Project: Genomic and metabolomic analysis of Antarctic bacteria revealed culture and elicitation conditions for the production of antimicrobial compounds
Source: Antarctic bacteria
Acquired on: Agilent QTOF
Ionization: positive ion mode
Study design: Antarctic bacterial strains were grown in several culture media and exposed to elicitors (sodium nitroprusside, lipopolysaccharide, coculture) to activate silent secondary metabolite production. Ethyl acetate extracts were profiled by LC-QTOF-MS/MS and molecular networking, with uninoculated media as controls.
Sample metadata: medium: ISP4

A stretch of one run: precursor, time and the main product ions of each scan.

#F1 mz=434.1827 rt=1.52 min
261.0475	100
81.0349	94
206.0502	91
108.0431	47
106.0274	42
179.0408	37
207.0528	36
208.0638	35
107.0385	32
128.0377	30
234.0665	29
180.0551	27
262.0484	25
233.0574	21
118.0300	21
181.0599	20
207.0295	19
116.0337	18
130.0148	17
194.0549	17
94.0450	17
250.0778	16
144.0493	15
167.0457	15
235.0616	15
155.0431	14
93.0344	14
233.0769	14

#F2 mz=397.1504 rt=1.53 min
147.0394	100
120.0315	66
92.0403	48
65.0321	24
148.0440	23
130.0159	20
187.0637	17
132.0313	17
77.0302	13
119.0471	13
148.0248	11
104.0382	11
102.0223	11
93.0437	8
55.0130	7
173.0518	7
129.0292	7
161.0508	6
197.0534	6
68.0423	6
90.0221	5
130.0549	5
190.0528	5
133.0322	4
146.0441	4
175.0626	4
52.0158	4
149.8863	3

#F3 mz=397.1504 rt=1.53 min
147.0394	100
92.0399	57
120.0304	46
77.0301	29
132.0288	25
148.0415	23
130.0130	17
187.0679	16
173.0494	11
129.0309	11
104.0394	10
133.0345	7
68.0414	6
54.0289	6
56.0197	6
161.0544	6
119.0493	6
146.0429	5
140.0322	5
130.0480	4
93.0442	4
55.0121	4
66.0381	4
155.0422	4
145.0537	3
160.0540	3
78.0347	3
65.0316	3

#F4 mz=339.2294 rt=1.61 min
77.0381	100
104.0488	30
118.0641	12
167.0717	9
117.0551	8
94.0634	7
180.0802	7
91.0543	6
120.0803	5
92.0492	5
181.0765	5
93.0565	4
78.0414	4
65.0391	4
223.1190	4
145.0738	4
119.0709	4
183.0879	4
169.0881	3
168.0840	3
103.0520	3
129.0656	3
106.0648	3
139.0517	3
156.0780	3
140.0562	2
195.0897	2
166.0682	2

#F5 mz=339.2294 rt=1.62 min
77.0059	100
104.0041	59
94.0257	19
180.0051	17
78.0091	17
182.0099	15
168.0064	14
93.0185	12
120.0300	10
165.9968	10
117.0057	9
183.0173	9
181.0079	8
92.0073	8
119.0174	7
167.0053	7
91.0126	7
156.0091	6
51.0018	6
106.0204	6
153.0096	5
66.0055	5
132.0100	4
65.0093	4
105.0002	4
266.0166	4
143.0176	4
223.0241	4

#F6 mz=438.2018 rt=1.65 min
131.9890	100
77.0061	45
128.0062	38
146.9922	37
117.0195	30
129.0141	27
104.9884	25
130.0145	24
160.0072	24
104.0043	23
156.0166	23
91.0154	21
198.0066	21
145.9967	21
69.0048	19
115.0046	17
161.0107	17
117.0070	16
120.0310	15
93.0315	15
171.0033	14
132.0194	14
106.0211	14
259.9825	13
118.0114	12
143.0101	12
199.0087	11
105.0271	11

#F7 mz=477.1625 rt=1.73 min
72.9986	100
67.0514	80
196.1030	73
120.0574	69
91.0508	50
161.0638	41
146.0590	39
119.0465	34
144.0769	31
213.1101	30
173.0798	28
100.0614	25
208.1217	24
87.0118	24
136.0691	24
79.0511	24
200.0280	22
116.0560	21
158.0415	21
146.0927	20
147.0842	20
235.0249	15
199.0129	15
253.9186	13
206.9648	11
128.0588	9
267.1087	6

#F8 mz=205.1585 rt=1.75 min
91.0165	100
77.0061	74
115.0038	54
65.0106	52
51.0018	49
128.0079	36
78.0101	21
126.9977	20
56.0320	19
80.9956	18
75.9971	14
62.9962	12
57.0068	11
49.9944	10
92.0170	9
79.0250	9
105.0248	8
103.0066	8
155.0109	7
198.7950	7
80.0234	6
61.9908	6
106.0343	5
107.0046	4
130.9963	3
89.0018	3
76.9063	3
129.0175	2

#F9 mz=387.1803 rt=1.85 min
105.0578	100
77.0292	44
79.0448	43
103.0423	26
106.0602	15
91.0432	9
130.0491	4
51.0168	4
78.0309	3
80.0496	3
104.0438	2
81.0361	2
53.0322	2
93.0569	1
168.0591	1
119.0369	1
57.0148	1
67.0071	1

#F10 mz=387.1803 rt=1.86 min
105.0581	100
77.0298	61
79.0458	51
103.0424	19
106.0605	9
91.0433	8
53.0322	5
65.0305	5
78.0339	3
104.0458	3
85.0299	2
69.0236	2
80.0490	2
123.0451	2
51.0172	2
94.0605	2
119.0320	2
128.0416	2
55.0121	1
82.0271	1
143.0524	1
153.0506	1
154.0439	1
107.0611	1

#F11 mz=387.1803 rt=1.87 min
105.0577	100
79.0453	42
77.0286	29
103.0417	15
106.0610	9
91.0416	8
65.0302	5
51.0175	4
104.0461	3
78.0324	3
80.0464	3
108.0443	3
160.0584	2
81.0357	2
123.0283	2
161.0396	2
320.2439	2
92.0488	2
116.0438	1
130.0486	1
298.1056	1
70.0260	1
385.2203	1
85.0166	1
162.0431	1
144.0411	1

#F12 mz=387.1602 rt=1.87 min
105.0584	100
77.0301	49
79.0442	46
103.0424	27
91.0436	22
80.0485	11
104.0441	10
65.0285	8
121.0499	6
106.0610	6
141.0552	5
51.0157	5
68.9882	4
119.0376	4
131.0719	4
115.0385	3
129.0527	3
85.0159	3
133.0473	3
128.0445	3
106.0176	3
123.0659	3
174.9933	2
199.2234	2
165.0635	2
71.0393	2
146.0511	2
263.8041	2

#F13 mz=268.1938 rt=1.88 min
167.0540	100
118.0507	81
168.0606	58
77.0303	56
91.0440	52
107.0497	34
80.0400	30
182.0707	27
115.0395	26
65.0310	26
181.0533	25
117.0433	22
92.0397	17
66.0396	17
143.0553	16
169.0640	15
53.0355	14
81.0432	13
129.0574	13
119.0489	13
67.0354	12
142.0536	12
89.0276	12
80.0094	12
90.0214	11
127.0383	11
140.0532	10
154.0517	9

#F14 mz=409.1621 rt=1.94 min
106.0531	100
118.0498	80
120.0648	73
130.0519	71
208.0847	62
236.0889	51
219.0752	49
132.0631	44
261.0955	34
306.1197	31
117.0355	31
142.0461	28
209.0910	24
221.0849	24
54.0270	22
107.0431	14
172.0757	14
149.0401	14
186.0853	11
145.1405	10
82.0544	3

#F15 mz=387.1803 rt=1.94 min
105.0579	100
77.0295	41
79.0452	39
103.0421	16
91.0452	8
93.0592	6
106.0602	5
51.0165	3
78.0330	2
65.0311	2
69.0256	2
80.0500	1
104.0455	1
55.0476	1

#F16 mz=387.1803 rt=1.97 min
105.0576	100
77.0296	39
79.0452	30
103.0433	16
106.0599	9
91.0435	7
65.0303	5
119.0350	3
69.0233	2
104.0442	2
51.0184	2
94.0534	2
105.0926	2
88.0117	1
61.0035	1
57.0257	1
93.0597	1
102.0313	1
83.0388	1

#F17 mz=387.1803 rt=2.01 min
105.0580	100
77.0293	38
79.0451	38
103.0423	17
106.0596	7
51.0175	5
91.0446	3
104.0424	2
65.0326	2
92.0425	1
154.0552	1
53.0335	1
80.0476	1

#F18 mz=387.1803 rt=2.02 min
105.0582	100
79.0451	48
77.0297	36
103.0426	23
91.0430	11
106.0614	10
65.0306	7
51.0164	4
78.0343	4
80.0480	3
87.0385	1
179.0665	1
104.0450	1
69.0342	1
381.7397	1

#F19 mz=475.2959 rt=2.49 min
57.0793	100
77.0515	46
91.0691	26
153.0939	16
251.0850	15
152.0859	12
105.0872	11
175.0430	10
95.0660	10
154.0986	7
58.0833	7
131.1053	6
132.1147	6
147.1449	4
215.0580	4
161.0434	4
157.0286	3
93.0826	3
138.1124	3
129.0326	3
159.1285	3
116.0800	3
187.1139	3
78.0525	3
119.1029	3
309.1378	3
158.1305	3
155.1018	3

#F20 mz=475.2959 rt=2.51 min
57.0792	100
77.0504	24
147.1407	20
91.0692	16
251.0908	15
105.0858	14
153.0956	12
175.0411	10
58.0840	7
152.0853	7
168.0926	6
95.0651	5
252.0912	4
179.1125	4
130.0861	3
119.1041	3
132.1090	3
92.0744	3
259.1618	3
174.1214	3
78.0530	2
180.1056	2
93.0850	2
154.1001	2
215.0845	2
208.1341	2
82.0760	2
215.0561	2

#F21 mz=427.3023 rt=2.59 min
57.0086	100
55.0323	78
108.9803	51
57.0471	51
70.0341	43
198.0496	39
58.0401	34
230.9972	30
67.0251	29
92.0206	28
65.0107	27
246.0242	24
160.0074	21
135.0128	21
134.0400	20
91.0123	19
146.0111	19
365.0402	18
129.9929	18
287.0162	15
101.0156	14
117.0042	13
275.0392	13
79.0242	13
215.0470	13
203.0331	11
168.0112	9
71.0578	8

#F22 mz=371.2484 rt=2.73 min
339.1865	100
340.1894	28
157.0888	12
184.1121	12
325.1693	9
158.0937	8
182.0947	6
341.1912	3
326.1741	2
324.1643	2
355.2133	2
198.1255	2
156.0793	1
167.0708	1
185.1148	1
337.1677	1
181.0876	1
323.1620	1

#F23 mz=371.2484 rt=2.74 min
339.1855	100
340.1892	25
184.1113	13
157.0872	12
182.0940	7
167.0706	5
325.1645	5
158.0962	4
156.0809	4
341.1857	3
326.1734	3
181.0888	3
166.0706	2
355.2158	2
342.1864	2
185.1158	2
337.1629	2
356.2163	2
79.0570	2
183.1025	2
311.1530	2
93.0539	1
143.0773	1
223.1365	1
141.0641	1
198.1287	1
116.0640	1

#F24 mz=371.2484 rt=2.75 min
339.1830	100
340.1852	48
157.0879	18
182.0934	14
184.1109	13
325.1593	12
324.1517	9
158.0932	8
337.1651	7
341.1940	7
183.0945	5
108.0754	5
326.1718	4
198.1248	4
299.1529	3
323.1493	3
338.1830	3
173.1146	3
355.2170	2
181.0950	2
213.0873	2
185.1149	2
342.1876	2
295.1291	2
294.1298	2
156.0782	2
310.1746	2
154.0597	2

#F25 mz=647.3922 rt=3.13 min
57.0702	100
97.0975	63
104.0461	60
226.0642	47
236.0475	46
265.1975	44
112.0727	40
263.1113	38
175.0790	36
222.0758	35
258.1959	32
334.1763	30
175.0367	30
517.3381	26
59.9901	24
95.0079	23
158.0948	20
493.1459	20
85.0225	19
144.0804	19
199.1402	19
290.7307	11
405.2517	9
175.1145	9
521.2778	9
465.1887	7
437.8648	5

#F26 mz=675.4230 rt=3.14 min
174.1249	100
107.0813	61
131.0708	37
136.0898	26
69.0335	24
116.0513	20
224.1347	19
173.1165	17
132.0782	17
171.1125	16
81.0694	15
85.0257	14
347.1543	13
321.2062	12
133.1059	12
158.0937	10
85.1028	9
118.0646	9
317.2100	9
83.0478	9
175.1330	8
150.0400	7
145.0950	7
179.1036	7
263.1593	6
119.0826	6
223.1359	5
134.0992	5
